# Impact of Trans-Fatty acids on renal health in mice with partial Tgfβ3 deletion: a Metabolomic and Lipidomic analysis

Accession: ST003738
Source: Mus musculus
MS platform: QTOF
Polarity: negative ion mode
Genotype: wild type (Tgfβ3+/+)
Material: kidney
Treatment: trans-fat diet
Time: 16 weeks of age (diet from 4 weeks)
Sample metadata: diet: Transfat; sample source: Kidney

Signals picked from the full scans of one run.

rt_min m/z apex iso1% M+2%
18.27 92.902 1.1e3 - -
18.29 776.428 2.0e3 45 -
18.29 340.985 1.8e3 - -
18.29 225.916 1.6e3 - -
18.29 766.401 1.4e3 - -
18.29 786.456 1.3e3 - -
18.29 1029.123 1.1e3 86 -
18.31 592.049 1.2e3 - -
18.31 777.523 1.1e3 - -
18.32 266.971 1.1e3 - -
18.32 401.975 1.0e3 - -
18.32 666.006 1.0e3 - -
18.36 307.969 1.4e3 - -
18.36 215.866 1.0e3 - -
18.37 816.416 3.2e3 44 61
18.37 807.520 1.8e3 78 -
18.39 836.473 3.2e3 43 -
18.39 202.931 1.2e3 - -
18.39 357.026 1.0e3 - -
18.39 812.467 9.9e2 - -
18.39 781.521 9.7e2 - -
18.41 740.081 1.7e3 - -
18.41 126.936 1.0e3 - -
18.42 683.595 1.2e3 - -
18.42 698.630 1.0e3 - -
18.44 226.966 1.1e3 - -
18.46 755.493 2.0e3 53 55
18.46 184.888 1.0e3 - -
18.46 327.182 9.9e2 - -
18.47 1110.173 2.4e3 - -
18.47 966.102 1.7e3 - -
18.47 1098.187 1.3e3 68 -
18.47 324.892 9.7e2 - -
18.49 329.030 2.4e3 - -
18.49 850.445 1.1e3 - -
18.51 350.862 1.1e3 - -
18.51 818.629 1.0e3 - -
18.51 831.595 9.9e2 - -
18.54 327.185 1.1e3 - -
18.54 188.947 1.1e3 - -
18.57 671.030 1.1e3 - -
18.66 890.116 1.1e3 - -
18.67 301.932 2.0e3 - -
18.69 336.866 1.5e3 - -
18.69 709.609 9.7e2 - -
18.71 1111.174 2.4e3 97 -
18.71 1003.603 2.0e3 52 51
18.71 1047.937 1.2e3 - -
18.71 211.919 1.2e3 - -
18.72 783.516 1.8e3 44 -
18.74 802.445 2.4e3 54 51
18.74 926.665 2.4e3 - -
18.74 812.474 1.8e3 66 -
18.74 858.618 1.1e3 - -
18.76 252.997 2.4e3 - -
18.76 792.416 1.7e3 55 81
18.76 465.920 1.6e3 - -
18.76 202.932 1.2e3 - -
18.77 355.988 1.4e3 - -
18.79 100.953 2.1e3 - -
18.79 988.619 1.1e3 73 -
18.82 336.859 1.4e3 - -
18.82 336.877 1.2e3 - -
18.82 953.107 1.1e3 - -
18.84 239.906 1.1e3 - -
18.86 444.016 1.7e3 - -
18.86 130.942 9.9e2 - -
18.86 357.027 9.8e2 - -
18.86 927.669 9.7e2 - -
18.87 1002.597 1.6e3 - -
18.87 993.648 1.2e3 - -
18.87 129.936 1.0e3 - -
18.89 126.936 1.1e3 - -
18.91 90.998 1.2e3 - -
18.94 376.951 1.9e3 - -
18.94 877.700 1.7e3 - -
18.94 397.227 1.0e3 - -
18.96 534.020 2.5e3 - -
18.99 368.006 1.2e3 - -
19.01 1126.169 3.0e3 - -
19.01 781.508 2.5e3 63 -
19.01 847.679 1.9e3 - -
19.01 709.609 1.8e3 - -
19.01 646.614 1.3e3 - -
19.01 682.592 1.2e3 - -
19.04 1104.137 1.4e3 - -
19.04 892.089 1.1e3 - -
19.06 521.992 2.9e3 - -
19.07 597.009 1.2e3 - -
19.09 1096.192 1.6e3 - -
19.09 913.662 1.1e3 70 -
19.11 712.646 2.5e3 52 -
19.12 248.963 1.4e3 - -
19.14 413.002 2.0e3 - -
19.14 779.544 1.4e3 - -
19.14 398.034 1.2e3 - -
19.14 765.625 1.2e3 - -
19.16 448.975 1.6e3 - -
19.17 181.926 2.5e3 - -
19.19 1115.146 1.7e3 - -
19.21 429.048 1.3e3 - -
19.21 746.045 1.2e3 - -
19.22 598.007 1.3e3 - -
19.24 143.937 1.0e3 - -
19.26 518.036 1.3e3 - -
19.27 1101.145 1.9e3 - -
19.27 878.088 1.4e3 - -
19.27 188.934 1.2e3 - -
19.27 215.867 1.0e3 - -
19.29 522.992 1.3e3 - -
19.31 460.001 3.1e3 - -
19.31 467.917 1.3e3 - -
19.31 369.012 1.2e3 - -
19.31 456.007 1.2e3 - -
19.32 1116.141 1.8e3 - -
19.32 1103.141 1.5e3 - -
19.34 255.942 1.7e3 - -
19.34 402.975 1.2e3 - -
19.36 670.030 1.8e3 - -
19.36 954.104 1.2e3 - -
19.36 397.227 1.1e3 - -
19.36 860.634 1.0e3 - -
19.37 342.847 1.1e3 - -
19.37 652.081 9.7e2 - -
19.37 341.109 9.7e2 - -
19.41 295.992 2.5e3 - -
19.42 328.904 1.1e3 - -
19.44 256.934 2.1e3 - -
19.44 1100.146 2.0e3 - -
19.44 356.029 1.5e3 - -
19.44 118.980 1.1e3 - -
19.46 330.954 2.5e3 31 -
19.46 282.011 1.3e3 - -
19.46 365.920 1.0e3 - -
19.49 1127.168 1.9e3 - -
19.49 952.107 1.2e3 - -
19.49 202.934 1.1e3 - -
19.49 456.862 1.1e3 - -
19.51 523.989 1.8e3 - -
19.51 400.974 1.2e3 - -
19.52 449.971 2.3e3 - -
19.52 369.012 1.2e3 - -
19.52 1118.138 1.1e3 - -
19.52 461.000 1.0e3 - -
19.54 1102.142 2.4e3 - -
19.56 804.069 1.6e3 - -
19.56 363.927 1.5e3 - -
19.56 90.998 1.0e3 - -
19.57 666.064 1.6e3 - -
19.57 671.029 1.3e3 - -
19.57 1128.166 1.3e3 - -
19.57 342.845 1.2e3 - -
19.57 1099.186 1.0e3 - -
19.59 1114.150 1.9e3 - -
19.59 218.884 1.6e3 - -
19.59 672.026 1.4e3 - -
19.59 1117.140 1.3e3 - -
19.59 371.958 1.2e3 - -
19.59 89.918 1.1e3 - -
19.59 289.906 1.0e3 - -
19.61 188.948 1.2e3 - -
19.61 110.979 1.1e3 - -
19.62 250.984 1.1e3 - -
19.62 96.939 9.9e2 - -
19.64 804.461 2.7e3 54 -
19.64 814.489 1.8e3 - -
19.66 1124.170 3.0e3 98 -
19.67 794.433 1.8e3 54 72
19.67 350.862 1.3e3 - -
19.67 874.135 1.0e3 - -
19.69 143.937 1.1e3 - -
19.69 382.989 1.0e3 - -
19.69 815.493 1.0e3 - -
19.69 248.884 1.0e3 - -
19.69 667.065 1.0e3 - -
19.71 806.461 1.2e3 - -
19.72 240.061 1.2e3 - -
19.72 281.950 1.1e3 - -
19.72 336.989 1.0e3 - -
19.76 336.860 1.5e3 - -
19.76 336.878 1.4e3 - -
19.76 270.974 1.3e3 - -
19.77 778.563 9.7e2 - -
19.79 862.699 1.3e3 - -
19.81 783.523 2.7e3 46 46
19.81 1113.170 1.6e3 - -
19.81 800.118 1.1e3 - -
19.81 1088.160 1.0e3 - -
19.81 861.540 1.0e3 - -
19.82 927.677 3.3e3 56 -
19.82 711.627 1.3e3 - -
19.82 93.035 9.8e2 - -
19.84 918.669 2.1e3 70 -
19.84 535.019 1.2e3 - -
19.84 648.630 1.1e3 - -
19.86 1004.613 1.4e3 - -
19.86 239.905 1.1e3 - -
19.86 480.881 9.8e2 - -
19.87 329.958 1.7e3 - -
19.87 1005.618 1.6e3 - -
19.87 188.940 1.2e3 - -
19.89 282.008 1.0e3 - -
19.92 92.902 1.3e3 - -
19.92 248.883 9.9e2 - -
19.94 110.982 1.3e3 - -
19.96 341.109 1.1e3 - -
19.99 207.972 1.3e3 - -
19.99 474.838 1.1e3 - -
19.99 732.047 1.0e3 - -
19.99 132.868 9.9e2 - -
20.01 1186.189 1.8e3 73 -
20.02 1176.160 2.1e3 - -
20.02 188.947 1.4e3 - -
20.02 818.068 1.1e3 - -
20.07 596.009 2.3e3 - -
20.07 1171.210 1.2e3 107 -
20.09 1184.192 1.9e3 94 -
20.11 353.858 1.4e3 - -
20.11 126.936 1.1e3 - -
20.14 254.987 9.9e2 - -
20.19 281.985 1.9e3 - -
20.21 814.100 1.6e3 - -
20.22 806.066 1.3e3 - -
20.24 266.971 1.1e3 - -
20.26 696.651 1.0e3 - -
20.32 151.892 1.1e3 - -
20.32 1036.993 1.0e3 - -
20.34 1191.159 1.2e3 - -
20.34 282.009 1.1e3 - -
20.36 330.952 2.4e3 - -
20.36 180.917 1.8e3 - -
20.36 110.978 1.3e3 - -
20.39 188.933 1.6e3 - -
20.39 1094.928 1.3e3 - -
20.41 740.678 1.0e3 - -
20.42 730.051 1.4e3 61 -
20.42 342.846 1.1e3 - -
20.44 341.109 1.1e3 - -
20.46 182.897 1.5e3 - -
20.46 188.947 1.4e3 - -
20.46 1178.155 1.4e3 - -
20.46 303.863 1.2e3 - -
20.46 201.895 1.0e3 - -
20.47 233.945 1.1e3 - -
20.52 371.004 1.4e3 - -
20.54 115.991 1.0e3 - -
20.56 239.905 1.1e3 - -
20.59 186.886 1.0e3 - -
20.61 151.893 1.1e3 - -
20.61 342.842 9.9e2 - -
20.62 815.100 1.1e3 - -
20.64 281.983 2.0e3 - -
20.66 248.881 1.1e3 - -
20.66 394.975 1.0e3 - -
20.67 1177.160 1.7e3 - -
20.67 325.001 1.1e3 - -
20.69 308.861 1.6e3 - -
20.69 93.035 1.2e3 - -
20.69 1202.185 1.1e3 - -
20.69 316.948 1.1e3 - -
20.69 384.862 9.8e2 - -
20.71 1174.165 1.8e3 99 -
20.71 1170.210 1.2e3 - -
20.71 225.897 1.0e3 - -
20.72 1198.188 2.2e3 99 -
20.72 303.862 1.2e3 - -
20.72 525.771 1.0e3 - -
20.74 880.085 1.1e3 - -
20.76 1189.167 1.4e3 114 -
20.77 890.115 1.1e3 - -
20.77 1038.153 1.1e3 - -
20.77 589.762 1.0e3 - -
20.79 831.661 1.0e3 - -
20.79 307.969 1.0e3 - -
20.79 303.882 9.7e2 - -
20.81 620.776 1.3e3 - -
20.81 344.860 1.0e3 - -
20.81 429.047 9.7e2 - -
20.82 281.952 1.0e3 - -
20.84 225.915 1.5e3 - -
20.86 552.794 1.4e3 - -
20.86 264.891 9.8e2 - -
20.87 328.981 1.4e3 - -
20.87 250.983 1.2e3 - -
20.87 337.205 1.1e3 - -
20.89 377.948 1.2e3 - -
20.89 325.004 9.9e2 - -
20.89 404.855 9.8e2 - -
20.91 480.813 1.1e3 - -
20.91 178.949 9.8e2 - -
20.92 321.895 9.8e2 - -
20.94 1188.170 1.5e3 - -
20.94 418.849 1.0e3 - -
20.96 336.865 3.4e3 - -
20.96 1200.188 2.2e3 - -
20.96 260.916 1.1e3 - -
20.97 741.082 1.3e3 - -
20.97 589.765 1.1e3 - -
20.97 218.983 1.1e3 - -
20.97 186.888 9.9e2 - -
20.99 276.898 1.0e3 - -
20.99 371.958 1.0e3 - -
21.02 88.934 1.2e3 - -
21.06 368.005 9.8e2 - -
21.07 426.890 1.5e3 - -
21.07 494.876 1.5e3 - -
21.07 439.818 1.1e3 - -
21.07 672.026 1.0e3 - -
21.09 1201.187 1.7e3 - -
21.09 363.927 1.4e3 - -
21.09 618.777 1.1e3 - -
21.09 186.885 1.0e3 - -
21.12 336.867 2.9e3 - -
21.12 291.885 1.2e3 - -
21.14 267.934 1.2e3 - -
21.14 86.976 1.2e3 - -
21.14 246.935 1.2e3 - -
21.14 589.759 1.1e3 - -
21.14 157.931 1.1e3 - -
21.16 129.867 2.3e3 - -
21.16 68.996 1.2e3 - -
21.19 152.898 1.5e3 - -
21.19 239.904 1.2e3 - -
21.19 276.902 1.1e3 - -
21.21 330.952 1.8e3 - -
21.21 456.007 1.1e3 - -
21.21 149.908 1.0e3 - -
21.22 328.981 1.6e3 - -
21.24 325.000 1.1e3 - -
21.24 281.952 1.0e3 - -
21.26 342.847 1.4e3 - -
21.26 321.892 1.3e3 - -
21.26 404.854 1.1e3 - -
21.27 1260.208 1.6e3 - -
21.27 656.032 1.6e3 - -
21.27 341.109 1.2e3 - -
21.27 1252.175 1.1e3 - -
21.27 120.939 1.0e3 - -
21.29 1248.184 1.4e3 97 -
21.29 1245.226 1.0e3 - -
21.31 732.047 1.0e3 - -
21.32 1258.211 1.6e3 - -
21.32 243.890 1.2e3 - -
21.32 116.986 1.1e3 - -
21.32 498.787 1.1e3 - -
21.32 335.861 9.9e2 - -
21.34 1246.222 9.8e2 - -
21.36 480.815 1.1e3 - -
21.36 128.933 1.1e3 - -
21.36 768.710 1.1e3 - -
21.36 418.848 1.0e3 - -
21.37 219.951 1.4e3 - -
21.39 1251.179 1.4e3 - -
21.39 310.860 1.3e3 - -
21.39 96.939 1.3e3 - -
21.39 233.943 1.2e3 - -
21.39 132.868 1.1e3 - -
21.39 274.863 1.1e3 - -
21.41 489.827 1.1e3 - -
21.41 672.025 9.7e2 - -
21.42 293.878 1.1e3 - -
21.42 289.935 9.9e2 - -
21.44 262.911 1.0e3 - -
21.46 219.873 1.2e3 - -
21.46 352.925 1.0e3 - -
21.46 225.897 1.0e3 - -
21.47 180.916 2.2e3 - -
21.47 903.114 1.0e3 - -
21.49 178.950 1.2e3 - -
21.49 404.856 1.1e3 - -
21.49 815.100 1.1e3 - -
21.51 342.848 1.5e3 - -
21.51 86.976 1.1e3 - -
21.52 166.866 1.8e3 - -
21.52 117.936 1.4e3 - -
21.52 512.973 1.0e3 - -
21.52 363.926 1.0e3 - -
21.54 367.902 1.2e3 - -
21.54 250.983 1.2e3 - -
21.54 144.922 1.1e3 - -
21.54 484.820 1.0e3 - -
21.56 392.883 1.1e3 - -
21.56 597.006 1.1e3 - -
21.56 181.992 1.0e3 - -
21.57 540.820 1.2e3 - -
21.57 281.950 1.1e3 - -
21.57 323.898 1.0e3 - -
21.59 328.843 9.8e2 - -
21.61 1272.207 1.4e3 - -
21.61 234.912 1.2e3 - -
21.61 384.862 1.1e3 - -
21.62 276.897 1.3e3 - -
21.62 356.029 1.2e3 - -
21.62 154.992 1.1e3 - -
21.64 480.811 1.2e3 - -
21.64 116.986 1.1e3 - -
21.66 926.536 1.2e3 - -
21.66 74.954 1.0e3 - -
21.67 916.507 1.3e3 - -
21.67 746.044 1.0e3 - -
